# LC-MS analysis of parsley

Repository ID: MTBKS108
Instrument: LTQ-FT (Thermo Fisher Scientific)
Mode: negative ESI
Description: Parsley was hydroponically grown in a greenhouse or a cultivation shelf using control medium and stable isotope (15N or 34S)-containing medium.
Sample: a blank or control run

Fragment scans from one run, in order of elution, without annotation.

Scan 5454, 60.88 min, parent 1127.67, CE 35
1057.94	76
1059.51	100
1091.13	25

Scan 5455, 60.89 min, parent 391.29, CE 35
252.17	4
299.24	5
327.31	9
345.18	100
346.22	5
348.18	5
356.22	14
373.21	24
373.89	5

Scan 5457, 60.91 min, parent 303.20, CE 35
241.28	4
285.21	100

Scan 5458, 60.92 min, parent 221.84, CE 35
176.89	8
178.01	13
203.90	100

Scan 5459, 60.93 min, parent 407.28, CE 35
292.91	16
311.00	100
311.96	13
338.82	6
343.38	20
361.27	38
363.34	8
371.13	12
372.05	12
389.16	88
389.98	7

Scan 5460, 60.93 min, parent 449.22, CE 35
245.07	17
255.50	9
302.96	5
303.94	8
311.87	11
330.80	5
335.90	10
343.90	12
345.98	6
349.30	12
351.30	17
357.12	5
367.23	18
381.31	6
384.65	13
385.99	11
387.32	20
400.51	17
402.03	9
403.21	100
405.56	13
406.26	4
411.24	8
413.29	21
414.27	57
420.99	7
430.96	37
431.66	5
438.67	5
439.70	6
440.42	4

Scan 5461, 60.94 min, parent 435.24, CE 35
207.30	27
265.22	6
271.26	6
281.18	10
283.47	10
285.32	11
289.05	5
291.40	9
298.97	11
319.01	8
335.46	10
339.02	31
339.85	7
343.30	8
353.11	34
359.34	8
371.44	15
372.16	21
373.18	34
384.36	6
389.17	100
391.06	26
396.85	9
399.31	47
400.26	34
412.71	13
413.86	13
414.73	8
417.11	79
417.93	22
419.85	9

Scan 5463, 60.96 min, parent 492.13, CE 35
407.09	7
445.46	23
446.37	8
454.20	66
455.37	50
456.39	100
473.89	6

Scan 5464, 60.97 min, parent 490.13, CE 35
454.36	100

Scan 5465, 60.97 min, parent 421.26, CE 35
139.18	6
203.26	10
231.15	34
235.08	14
291.38	14
321.42	8
325.42	22
329.16	10
336.25	11
339.51	27
341.33	18
343.03	9
347.12	11
357.33	83
373.20	10
374.18	7
375.33	100
377.07	26
383.12	13
385.06	16
386.32	52
403.08	31
403.96	7

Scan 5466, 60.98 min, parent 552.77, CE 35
219.96	8
221.88	89
274.86	8
379.90	6
423.09	6
431.63	7
455.29	4
456.30	100
457.53	19
479.00	14
488.78	9
506.67	10
514.42	14
516.37	18
517.30	7
520.87	5
524.82	7
529.71	16
534.37	15
543.68	15
552.80	11

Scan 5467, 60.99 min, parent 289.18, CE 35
271.20	100
